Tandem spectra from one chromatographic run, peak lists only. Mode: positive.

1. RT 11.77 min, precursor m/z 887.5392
mass/charge    height [%]
158.986        10.2
226.991        11.1
515.323        9.1
522.690        13.2
531.340        11.8
549.347        21.5
550.351        12.9
559.335        9.1
563.353        8.7
575.372        8.8
576.489        8.8
591.364        18.2
592.374        10.9
593.386        18.9
594.377        9.3
607.334        16.2
608.369        18.9
609.379        100.0
610.381        48.7
651.979        8.6
653.419        11.8
827.700        29.3
828.699        19.8
829.703        10.7
883.930        13.8
885.490        10.0
885.712        89.1
885.817        10.1

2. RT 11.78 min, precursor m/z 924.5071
mass/charge    height [%]
226.991        22.4
257.149        17.4
261.174        13.0
263.187        9.8
302.283        10.7
326.941        9.8
397.425        10.2
523.701        11.1
527.310        10.0
539.341        56.2
540.336        74.6
542.327        16.7
569.321        11.1
572.318        12.8
586.339        14.0
595.304        32.1
596.299        11.9
598.853        12.8
601.346        13.6
615.365        12.4
631.606        10.9
645.348        100.0
646.351        51.1
647.356        14.5
648.380        15.0
921.851        13.5
922.167        21.6
922.723        10.4

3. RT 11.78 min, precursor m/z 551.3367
mass/charge    height [%]
155.091        19.8
171.086        22.6
217.151        19.3
242.968        24.5
273.177        20.3
303.201        20.7
331.231        20.3
384.158        20.3
417.816        18.9
419.013        23.1
425.290        18.9
465.329        20.7
468.287        18.9
481.345        100.0
482.354        32.5
504.315        19.3
505.359        21.2
505.514        20.3
507.404        18.9
509.410        18.9
509.972        21.7
518.923        19.8
520.276        21.2
520.902        20.7
534.674        19.3
543.473        23.1
548.580        19.8
548.711        20.7

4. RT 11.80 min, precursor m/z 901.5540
mass/charge    height [%]
227.047        12.7
460.417        10.4
503.459        8.0
519.461        7.6
520.465        14.2
521.470        11.1
538.479        8.8
560.476        33.9
561.482        56.5
562.490        29.2
563.498        19.7
564.504        9.5
573.488        9.0
574.500        8.0
591.503        14.7
593.516        7.3
605.525        17.3
606.536        18.6
607.526        7.3
622.538        56.3
623.546        100.0
624.547        40.6
625.547        12.1
626.537        9.0
839.915        6.8
840.903        7.5
885.915        6.9
886.930        8.5

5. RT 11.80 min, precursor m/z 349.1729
mass/charge    height [%]
203.194        34.2
213.098        32.5
219.273        44.4
276.347        29.9
279.237        35.9
281.115        53.0
311.190        38.5
347.317        67.5
347.369        34.2
347.400        100.0

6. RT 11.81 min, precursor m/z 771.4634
mass/charge    height [%]
127.094        23.8
159.033        34.2
165.085        28.1
177.047        22.9
191.156        22.1
201.170        22.9
227.046        82.7
227.202        20.3
293.085        23.8
339.281        23.4
345.348        35.9
362.398        22.9
363.081        45.0
364.079        22.5
431.093        100.0
432.094        30.3
457.504        21.2
491.545        23.4
497.508        71.0
498.531        28.1
499.111        44.2
567.125        22.9
568.183        22.5
635.143        26.0
688.805        25.1
759.881        20.3
769.792        35.5
769.900        26.8

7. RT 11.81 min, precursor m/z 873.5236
mass/charge    height [%]
159.033        14.7
181.125        11.7
189.207        13.8
217.190        15.6
227.048        43.4
265.045        11.7
295.058        11.5
300.351        12.6
441.485        17.9
452.712        11.5
469.573        11.9
522.799        18.8
535.457        70.1
536.458        33.6
537.459        18.2
538.473        11.5
567.112        21.6
594.495        29.2
595.504        100.0
596.499        63.2
597.529        14.9
739.871        14.2
749.857        11.3
802.888        12.6
856.912        11.3
869.922        15.4
871.007        16.5
871.936        19.1

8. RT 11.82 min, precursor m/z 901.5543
mass/charge    height [%]
227.060        11.6
295.087        5.2
460.445        6.1
492.487        6.2
517.508        6.0
519.501        6.3
520.500        18.2
521.510        6.2
538.515        5.2
560.508        20.2
561.520        46.5
562.522        14.1
563.541        9.5
564.540        8.3
573.526        14.0
575.534        5.7
591.539        6.2
605.559        8.5
606.574        8.4
607.547        6.8
622.576        39.7
623.586        100.0
624.589        46.6
625.589        12.0
635.588        6.0
840.957        7.2
851.925        5.8
886.982        5.3

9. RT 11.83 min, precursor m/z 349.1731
mass/charge    height [%]
198.064        39.8
266.092        31.2
268.822        28.1
326.918        33.6
337.179        34.4
347.311        35.9
347.345        28.1
347.380        29.7
347.418        100.0

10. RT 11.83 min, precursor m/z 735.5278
mass/charge    height [%]
151.181        18.7
159.040        73.0
202.215        21.2
205.221        18.3
219.226        19.9
227.064        100.0
253.004        20.8
261.265        20.8
265.147        21.2
266.097        17.8
291.240        18.7
304.313        19.9
309.344        18.7
319.314        19.9
339.358        17.8
350.318        20.3
357.328        24.5
363.096        44.8
415.511        20.3
431.125        33.6
435.135        20.3
448.132        25.7
453.542        19.9
598.533        18.7
609.845        23.2
615.931        21.2
732.942        24.1
733.878        27.4

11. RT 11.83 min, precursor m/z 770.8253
mass/charge    height [%]
123.159        14.0
175.117        14.9
227.061        100.0
266.089        15.9
283.063        15.6
335.416        14.3
345.372        14.9
347.325        14.3
355.065        14.0
363.101        58.5
389.049        14.0
431.122        33.5
489.566        16.5
497.545        18.0
499.138        51.2
519.531        20.7
531.802        14.9
552.599        17.4
567.161        30.8
572.199        14.6
591.768        20.7
635.186        24.7
678.767        16.2
698.849        14.3
702.976        14.9
727.807        23.5
737.852        20.4
768.928        17.7

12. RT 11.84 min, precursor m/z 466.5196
mass/charge    height [%]
130.055        34.7
159.037        42.3
217.024        29.2
227.062        33.3
259.235        26.4
266.088        56.2
271.279        25.0
279.298        26.4
311.919        25.7
329.200        27.8
346.424        24.3
363.104        27.8
396.331        29.2
399.389        27.1
415.480        27.1
419.515        25.7
463.499        54.2
463.526        72.2
464.006        36.8
464.469        35.4
464.523        100.0
464.753        34.0
464.999        34.7

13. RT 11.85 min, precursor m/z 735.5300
mass/charge    height [%]
122.151        20.0
159.037        20.4
227.062        48.5
227.286        21.3
228.262        27.2
231.288        19.6
266.089        26.4
301.361        19.6
351.387        21.3
431.118        100.0
454.182        20.0
459.411        21.7
473.538        20.4
499.138        50.2
628.693        25.5
635.174        21.7
665.795        28.9
677.760        22.5
721.927        22.1
732.177        26.4
732.846        29.4
732.885        42.1
732.931        28.9
733.160        34.9
733.209        32.3
733.785        43.0
733.841        48.1
733.898        37.4

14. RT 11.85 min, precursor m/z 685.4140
mass/charge    height [%]
127.134        6.3
159.037        6.3
159.059        7.7
227.066        14.3
244.060        12.1
255.028        6.7
355.230        7.2
355.399        6.3
357.361        6.1
369.370        6.0
371.358        7.8
373.371        6.0
393.407        6.7
401.422        6.0
402.122        13.1
425.493        5.9
529.600        5.7
553.665        6.4
598.639        7.0
614.627        10.7
617.567        8.1
648.248        7.1
650.729        7.2
681.696        8.1
681.753        9.2
683.764        100.0
683.882        13.5
683.901        7.2

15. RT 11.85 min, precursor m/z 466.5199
mass/charge    height [%]
99.125         26.7
130.049        33.3
169.136        22.2
198.075        20.6
227.065        70.5
244.060        21.1
266.088        42.8
275.263        29.4
275.303        19.4
295.077        20.6
331.196        21.7
338.350        19.4
339.350        22.2
348.342        21.7
381.325        38.9
387.045        19.4
402.126        19.4
409.367        25.5
423.430        27.8
427.501        28.9
447.475        35.0
463.531        59.4
463.998        28.9
464.530        100.0
464.704        25.5
464.739        27.2

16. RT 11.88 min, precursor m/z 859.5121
mass/charge    height [%]
150.195        51.8
159.043        57.2
165.174        56.4
227.059        100.0
240.181        45.4
244.060        80.0
275.299        69.0
309.357        41.8
355.949        41.8
361.128        41.8
391.471        40.9
449.503        61.8
470.145        41.8
522.850        44.5
575.763        43.6
583.521        45.4
586.267        46.4
603.747        41.8
637.777        54.5
689.818        63.6
750.866        44.5
771.976        50.0
775.973        41.8
788.215        48.2
794.000        44.5
856.062        43.6
857.097        42.7
857.971        55.4

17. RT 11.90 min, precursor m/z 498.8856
mass/charge    height [%]
91.017         10.6
159.040        36.0
159.079        9.2
214.048        11.7
217.257        10.4
227.061        100.0
229.065        7.2
295.114        10.2
297.097        10.2
321.023        7.2
363.103        30.5
364.096        7.6
367.245        7.8
415.462        7.2
423.412        10.6
426.333        9.8
431.120        11.9
432.136        7.8
455.537        12.1
456.530        8.2
458.556        8.6
464.737        9.0
485.577        10.4
495.808        11.2
496.528        7.0
496.567        19.0
496.653        7.0
496.810        12.7

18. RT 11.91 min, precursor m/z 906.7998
mass/charge    height [%]
227.059        19.1
266.087        11.8
363.100        22.9
431.121        14.7
522.849        7.7
539.493        7.5
540.502        7.6
565.555        9.2
566.544        14.0
567.172        13.3
575.541        11.6
592.558        6.8
606.576        9.6
607.546        19.0
623.579        8.0
624.581        20.2
625.601        25.9
626.598        8.8
627.542        36.0
628.546        9.9
631.551        26.1
632.560        17.2
703.198        20.5
771.215        21.1
885.971        13.2
903.020        35.3
904.021        100.0
905.023        90.7

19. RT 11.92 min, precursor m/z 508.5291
mass/charge    height [%]
149.096        18.8
159.041        25.6
166.170        16.9
200.253        16.5
227.076        19.2
235.281        18.8
243.248        25.6
267.102        18.8
276.309        25.6
307.321        20.7
308.054        19.2
345.943        24.8
351.329        18.0
422.485        16.9
437.443        28.2
438.472        28.6
439.373        20.3
439.507        20.7
441.513        100.0
442.506        20.7
471.372        19.9
474.528        18.4
505.552        29.3
505.767        19.2
506.591        23.3

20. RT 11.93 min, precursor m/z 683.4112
mass/charge    height [%]
107.135        40.3
136.180        54.1
159.043        82.6
173.160        38.5
179.195        44.0
219.279        43.1
227.063        87.1
244.060        51.4
272.339        55.0
383.342        39.4
399.373        38.5
402.131        41.3
448.116        49.5
496.518        38.5
497.535        38.5
530.596        54.1
597.613        45.9
608.794        48.6
613.636        100.0
648.027        40.3
650.746        39.4
651.224        42.2
659.617        45.0
668.713        40.3
674.847        51.4
680.819        63.3
681.725        61.4
681.844        54.1

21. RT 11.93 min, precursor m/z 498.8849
mass/charge    height [%]
91.021         8.6
157.065        5.8
159.042        19.8
175.101        7.2
189.195        7.7
194.087        6.8
221.184        7.8
226.192        7.1
227.061        100.0
295.324        6.1
299.292        7.4
305.123        5.8
312.321        6.6
325.387        5.5
363.099        22.0
382.992        5.5
428.490        8.2
431.115        10.4
433.402        7.2
453.670        6.1
464.499        6.8
464.744        6.9
468.024        5.8
495.584        7.2
495.811        9.7
496.466        5.7
496.546        7.1
496.772        15.2

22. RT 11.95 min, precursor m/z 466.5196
mass/charge    height [%]
121.088        24.1
127.169        24.1
159.036        21.9
227.063        42.3
250.184        24.1
266.093        100.0
329.406        24.6
341.212        20.9
345.287        19.2
429.956        26.2
462.802        20.9
463.406        26.2
463.530        55.1
464.003        65.8
464.052        31.6
464.536        36.4
464.660        28.9
466.518        24.6

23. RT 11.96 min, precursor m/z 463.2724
mass/charge    height [%]
132.156        47.6
149.095        56.0
159.048        95.3
179.887        44.0
186.175        58.3
189.181        100.0
191.138        58.3
209.091        54.8
211.119        46.4
227.060        83.3
260.239        48.8
265.295        45.3
287.275        56.0
293.329        64.3
347.377        45.3
377.391        47.6
380.324        48.8
391.354        42.9
393.410        47.6
394.167        48.8
394.414        44.0
395.413        45.3
460.495        48.8
460.676        52.4
461.351        45.3
461.505        48.8
461.534        44.0
461.685        44.0

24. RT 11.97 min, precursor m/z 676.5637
mass/charge    height [%]
110.089        39.8
137.147        24.6
173.165        32.6
227.064        37.7
255.259        28.0
292.364        34.7
402.134        69.9
431.125        30.5
469.398        23.7
490.661        100.0
490.716        28.4
491.668        27.5
495.511        28.0
532.659        35.2
533.740        27.5
562.767        30.9
565.745        23.7
574.761        50.4
575.770        38.6
613.645        28.0
641.844        24.1
658.892        46.6
659.893        31.8
660.898        23.7
673.706        48.3
673.839        29.7
674.961        34.3

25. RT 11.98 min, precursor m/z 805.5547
mass/charge    height [%]
128.122        21.8
133.150        20.0
159.043        30.0
163.078        22.3
179.151        20.5
201.058        26.4
227.059        100.0
249.281        23.2
337.084        25.0
363.103        29.5
389.453        22.3
410.500        22.3
417.511        20.9
431.126        55.5
499.148        43.2
519.580        20.9
634.713        21.8
637.670        23.2
644.146        20.5
674.213        21.8
787.991        20.5
801.991        24.1
802.040        28.6
802.130        20.5
802.497        20.5
802.935        28.6
803.079        21.4
803.864        56.8

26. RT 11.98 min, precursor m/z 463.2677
mass/charge    height [%]
121.043        48.2
149.095        39.1
158.096        47.3
159.038        33.6
192.209        48.2
199.193        32.7
217.228        32.7
227.066        100.0
233.193        35.5
257.095        39.1
261.254        34.6
275.296        40.0
325.185        43.6
325.299        41.8
327.097        31.8
337.343        37.3
366.281        35.5
381.407        31.8
389.402        32.7
393.406        39.1
399.416        36.4
437.859        40.9
461.462        32.7
461.507        63.7

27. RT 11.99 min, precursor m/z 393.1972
mass/charge    height [%]
148.072        61.0
168.115        88.1
172.197        79.7
197.185        83.1
208.844        62.7
226.971        74.6
227.055        66.1
257.095        100.0
275.307        86.5
315.314        78.0
325.221        64.4
329.410        69.5
362.346        64.4
390.407        72.9
391.271        86.5
391.346        76.3
391.402        54.2
391.440        84.8

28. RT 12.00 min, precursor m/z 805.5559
mass/charge    height [%]
150.199        74.4
158.057        40.3
217.215        41.9
227.063        40.3
266.090        41.9
295.084        47.3
301.247        38.8
352.437        39.5
363.094        100.0
389.397        45.0
402.158        40.3
431.120        72.1
499.138        47.3
522.847        63.6
523.858        46.5
530.499        53.5
537.519        38.8
538.165        52.7
548.596        44.2
552.716        40.3
563.561        39.5
606.188        51.2
743.025        39.5
773.351        41.9
801.825        44.2
802.029        55.0
803.845        90.7
803.966        69.0

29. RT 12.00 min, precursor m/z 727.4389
mass/charge    height [%]
197.227        17.2
201.067        17.9
227.061        23.7
236.262        24.7
257.268        19.9
287.295        15.5
292.304        18.9
309.320        16.5
321.029        15.5
365.349        14.4
365.437        16.8
393.365        24.1
397.454        15.8
459.164        14.4
471.319        15.1
488.778        16.5
522.870        16.8
569.640        15.1
591.831        18.2
593.115        19.3
685.764        91.1
686.772        40.9
688.098        16.5
693.471        16.1
703.852        17.5
712.396        19.3
723.721        15.8
725.869        100.0

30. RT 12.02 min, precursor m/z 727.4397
mass/charge    height [%]
135.064        23.2
163.117        31.0
175.200        27.4
227.064        61.9
359.380        35.1
375.335        24.4
385.417        47.6
419.359        24.4
447.474        23.2
473.507        26.2
475.441        25.6
476.722        23.8
480.507        37.5
485.735        23.2
495.488        23.2
497.546        25.6
508.045        25.0
517.620        28.0
589.802        23.8
642.719        24.4
685.763        100.0
686.770        48.8
687.792        43.4
691.792        33.3
694.974        33.3
724.876        24.4
725.777        33.3
725.861        71.4

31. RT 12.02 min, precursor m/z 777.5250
mass/charge    height [%]
122.152        50.0
129.089        48.9
133.156        59.1
165.134        50.0
181.147        51.1
214.202        51.1
223.240        58.0
227.061        93.2
231.100        48.9
231.206        56.8
236.266        51.1
244.063        55.7
267.325        59.1
271.210        71.6
304.968        58.0
401.475        50.0
519.628        53.4
522.844        64.8
553.642        51.1
561.637        50.0
561.703        51.1
642.154        53.4
657.836        55.7
693.856        48.9
762.987        100.0
774.938        53.4
775.002        64.8
775.987        60.2

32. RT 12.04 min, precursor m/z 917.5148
mass/charge    height [%]
159.037        25.2
227.057        43.5
295.083        22.5
312.080        19.2
476.487        21.9
501.460        18.3
503.483        100.0
537.509        50.5
538.516        39.3
563.533        27.0
565.525        40.0
566.514        50.8
589.559        21.3
623.570        18.9
625.566        18.9
642.580        19.2
643.579        37.2
653.613        20.4
794.953        20.7
813.922        21.3
832.941        19.8
858.958        24.9
859.924        27.6
859.969        18.9
875.970        25.2
899.972        44.5
901.986        20.4
903.007        27.3

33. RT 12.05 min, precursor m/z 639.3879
mass/charge    height [%]
106.970        44.7
119.142        45.6
136.176        94.2
150.198        44.7
159.036        46.6
207.192        69.9
213.178        42.7
227.058        44.7
234.270        44.7
249.227        46.6
261.248        51.5
273.317        51.5
319.366        47.6
369.133        48.5
385.467        44.7
396.405        45.6
437.391        39.8
501.149        42.7
522.735        42.7
525.265        44.7
569.588        71.9
584.534        42.7
593.747        41.8
604.628        45.6
610.182        46.6
636.843        41.8
637.668        100.0
637.700        80.6

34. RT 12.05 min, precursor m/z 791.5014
mass/charge    height [%]
108.014        45.2
133.048        50.0
136.175        51.0
151.161        51.0
162.129        48.1
227.062        44.2
227.162        43.3
245.177        51.9
315.377        44.2
377.447        55.8
381.464        49.0
405.112        43.3
443.385        51.0
511.538        100.0
512.536        65.4
513.527        45.2
515.592        45.2
537.570        48.1
563.594        58.7
582.879        49.0
720.011        50.0
764.797        47.1
787.975        47.1
788.851        56.7
788.960        58.7
789.838        69.2
789.933        77.9
789.977        46.2

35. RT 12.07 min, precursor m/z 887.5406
mass/charge    height [%]
227.056        10.1
466.762        16.9
515.488        10.0
516.505        8.6
523.845        8.7
531.490        9.8
534.504        10.9
536.503        8.6
548.502        13.2
549.510        35.7
550.516        21.3
559.495        12.6
560.508        8.6
575.537        27.6
576.548        10.9
591.546        39.3
592.549        27.7
593.558        19.3
608.550        41.1
609.562        100.0
610.567        50.2
611.571        19.2
751.897        14.6
752.897        10.9
827.939        26.6
828.947        24.0
885.901        8.8
885.973        17.6

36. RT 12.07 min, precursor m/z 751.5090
mass/charge    height [%]
111.135        30.0
122.160        37.0
139.101        31.2
159.040        25.3
201.185        28.2
242.305        32.9
325.173        28.2
326.348        27.0
363.098        30.0
383.110        25.9
459.516        25.9
466.747        29.4
495.532        52.9
561.802        30.0
582.264        27.6
583.586        27.6
633.196        25.9
667.815        41.2
668.826        40.6
683.757        65.9
705.846        35.9
709.967        26.5
721.336        26.5
726.848        33.5
734.991        27.0
749.182        34.1
749.841        42.9
749.893        100.0

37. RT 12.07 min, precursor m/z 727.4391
mass/charge    height [%]
123.163        32.5
253.259        28.6
298.296        29.2
343.313        27.9
374.871        29.2
383.473        33.1
392.388        37.0
394.350        28.6
467.780        30.5
487.597        29.9
510.717        31.8
525.114        31.2
525.543        36.3
558.142        27.9
562.430        29.2
611.776        35.1
642.643        28.6
657.686        28.6
658.687        41.5
660.913        52.6
661.921        48.7
667.813        30.5
685.758        100.0
686.763        68.1
691.529        29.9
692.262        29.9
724.875        55.8
725.395        38.3

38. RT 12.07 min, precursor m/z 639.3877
mass/charge    height [%]
130.052        33.8
183.210        33.1
228.064        67.6
233.193        33.1
255.323        34.5
287.291        33.1
308.091        28.8
315.359        42.5
335.105        28.8
363.095        38.1
365.098        30.2
437.403        28.8
501.167        31.7
502.228        36.7
522.731        28.8
523.737        28.8
542.647        30.2
569.587        100.0
573.879        29.5
588.588        29.5
593.772        30.2
602.877        28.8
607.763        29.5
608.663        29.5
620.905        45.3
637.705        74.8
637.779        29.5
637.822        66.2

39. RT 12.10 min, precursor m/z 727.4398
mass/charge    height [%]
122.153        35.3
130.048        17.3
159.041        27.3
173.175        22.5
218.198        17.3
227.057        34.5
243.305        22.1
282.300        16.1
290.330        16.1
318.060        18.5
358.419        16.1
396.292        16.5
492.720        17.3
595.823        18.1
602.733        20.9
639.748        16.9
660.918        26.9
661.668        18.1
685.767        100.0
686.767        51.0
691.779        19.3
703.792        17.3
717.842        16.9
723.839        19.7
724.958        19.7
725.770        45.0
725.849        29.3
725.901        22.1

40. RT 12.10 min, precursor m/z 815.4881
mass/charge    height [%]
134.081        20.6
137.178        21.0
150.199        32.9
187.166        21.0
227.063        34.2
244.057        34.2
281.214        22.4
302.136        21.0
311.305        27.2
319.338        20.6
325.221        21.9
355.332        22.4
363.099        26.3
385.418        25.0
524.879        24.5
525.098        21.9
537.562        32.4
545.291        22.4
564.966        22.4
609.177        21.5
745.870        25.4
751.896        100.0
752.889        36.0
796.153        24.5
812.208        25.9
812.846        30.7
813.845        28.5
813.966        28.9

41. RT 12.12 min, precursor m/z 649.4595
mass/charge    height [%]
107.005        42.7
147.111        43.7
150.166        56.3
159.043        56.3
204.210        100.0
225.198        42.7
239.232        50.5
241.188        50.5
243.223        57.3
244.236        60.2
257.245        43.7
285.279        80.6
295.101        41.7
380.152        41.7
381.092        43.7
425.383        42.7
425.501        56.3
448.120        82.5
481.509        59.2
495.513        72.8
499.157        41.7
511.386        42.7
579.801        64.1
607.698        42.7
608.672        43.7
614.669        55.3
615.769        44.7
647.830        88.4

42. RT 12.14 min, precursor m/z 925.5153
mass/charge    height [%]
227.068        16.0
385.399        9.4
527.463        11.5
539.508        24.8
542.497        19.0
553.492        11.6
571.556        13.4
593.540        10.7
597.542        20.8
598.553        9.9
599.551        10.0
624.572        10.6
648.579        15.5
657.591        9.9
682.614        21.6
683.623        100.0
684.626        27.5
685.624        18.5
686.641        14.2
700.630        10.7
747.904        9.3
859.968        12.5
907.986        10.0
908.990        22.1
922.012        13.9
922.029        12.1
923.012        13.0
923.972        9.0

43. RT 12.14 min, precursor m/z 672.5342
mass/charge    height [%]
91.020         10.2
111.095        11.3
145.188        10.4
165.174        81.2
166.180        16.6
175.158        19.9
181.214        18.0
221.231        10.4
227.063        29.9
257.247        11.1
259.306        11.5
263.318        10.7
347.414        11.9
385.430        18.2
402.134        16.4
448.129        10.9
538.186        13.3
571.530        10.9
591.814        12.3
609.794        100.0
610.794        67.4
611.803        25.2
641.282        11.9
659.819        10.7
669.754        10.4
669.832        28.7
670.794        15.2
670.842        12.7

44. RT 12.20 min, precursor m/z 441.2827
mass/charge    height [%]
133.148        47.2
203.209        45.1
227.234        44.0
232.239        49.5
243.239        48.4
266.093        85.7
275.237        48.4
299.236        59.4
305.125        45.1
326.072        38.5
371.354        38.5
374.387        42.9
375.379        41.8
438.456        100.0
438.739        41.8
439.450        91.2

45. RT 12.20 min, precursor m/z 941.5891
mass/charge    height [%]
129.134        17.1
225.237        16.7
227.066        55.1
269.069        16.0
306.169        20.9
316.393        15.7
343.289        16.0
363.102        25.1
365.282        18.5
366.369        16.0
405.334        16.7
521.515        16.4
522.855        100.0
523.857        20.2
524.861        17.4
596.869        16.7
606.194        15.3
621.542        25.1
649.787        19.9
658.779        19.5
661.604        25.8
661.636        24.4
699.674        17.1
703.204        42.9
777.940        23.0
795.222        17.8
801.942        36.6
939.215        15.7

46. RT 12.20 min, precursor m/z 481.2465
mass/charge    height [%]
108.016        34.3
149.097        26.4
151.109        28.6
190.197        37.2
275.240        31.4
307.341        26.4
314.236        52.1
317.119        30.7
347.053        26.4
349.390        28.6
394.439        31.4
413.471        29.3
431.112        30.7
441.518        100.0
442.517        32.1
445.502        30.7
457.464        25.0
461.470        29.3
478.508        36.4
478.565        27.9
479.501        78.6
479.653        27.1

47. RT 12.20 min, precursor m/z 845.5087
mass/charge    height [%]
122.157        9.8
165.172        9.8
173.164        11.5
217.212        27.4
226.979        9.6
235.133        9.4
246.232        7.7
268.120        11.8
272.259        8.9
275.296        8.6
281.197        7.6
301.357        7.4
339.287        7.7
378.466        7.9
423.401        7.6
466.767        9.3
468.790        8.1
637.233        8.6
649.812        8.1
777.930        100.0
778.041        16.5
778.932        61.6
779.937        16.5
780.936        8.1
842.009        8.6
842.075        13.8
843.921        16.7
843.967        23.6

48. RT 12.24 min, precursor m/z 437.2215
mass/charge    height [%]
150.199        41.4
167.112        40.4
173.162        35.4
217.027        54.5
227.065        43.4
233.100        57.6
244.054        36.4
267.131        46.5
282.136        43.4
301.116        42.4
367.170        35.4
371.344        44.4
405.130        36.4
417.454        37.4
431.530        60.6
434.429        39.4
434.468        92.9
434.504        53.5
435.367        40.4
435.426        61.6
435.454        44.4
435.500        100.0

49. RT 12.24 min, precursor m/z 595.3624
mass/charge    height [%]
108.014        42.3
151.188        42.3
173.170        58.8
229.238        63.9
244.060        69.1
293.353        48.4
363.103        80.4
371.274        46.4
392.311        46.4
411.489        44.3
415.391        47.4
431.131        54.6
460.120        42.3
492.790        53.6
496.824        43.3
510.544        53.6
520.851        42.3
525.547        100.0
527.536        44.3
530.568        48.4
548.540        48.4
555.720        45.3
564.626        56.7
592.906        48.4
593.604        81.4
593.694        83.5
593.779        88.7
593.842        68.0

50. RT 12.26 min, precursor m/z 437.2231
mass/charge    height [%]
123.141        26.7
172.197        23.9
210.221        39.8
217.023        27.8
227.058        39.8
234.130        26.7
252.998        23.3
259.206        23.3
266.085        28.4
271.704        23.9
299.270        24.4
301.112        23.9
322.026        25.0
328.376        24.4
363.105        32.4
371.344        73.9
374.444        26.7
381.286        30.1
389.386        25.0
396.152        23.9
399.483        25.0
404.952        29.0
431.483        29.0
434.414        42.6
434.460        57.4
434.499        100.0
434.943        26.7
435.505        91.4

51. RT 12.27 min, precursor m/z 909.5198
mass/charge    height [%]
227.061        42.5
431.122        19.6
466.757        20.5
516.493        15.6
517.495        15.1
522.851        21.6
523.845        14.0
531.498        13.4
553.488        100.0
554.488        40.4
555.500        26.2
556.514        13.2
560.507        13.0
567.570        12.7
575.535        18.2
577.549        14.9
586.521        13.6
603.514        15.8
604.517        13.6
626.602        15.6
661.610        12.5
662.625        17.1
663.628        28.5
771.228        22.0
906.012        52.9
906.109        25.1
907.008        16.9
907.970        35.4

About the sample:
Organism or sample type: Cyanobacteria
Acquired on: maXis
Preparation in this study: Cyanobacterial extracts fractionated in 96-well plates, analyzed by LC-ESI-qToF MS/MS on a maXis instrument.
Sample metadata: method: LC-ESI-qToF MS/MS, maXis
Data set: Cyanobacteria
Accession: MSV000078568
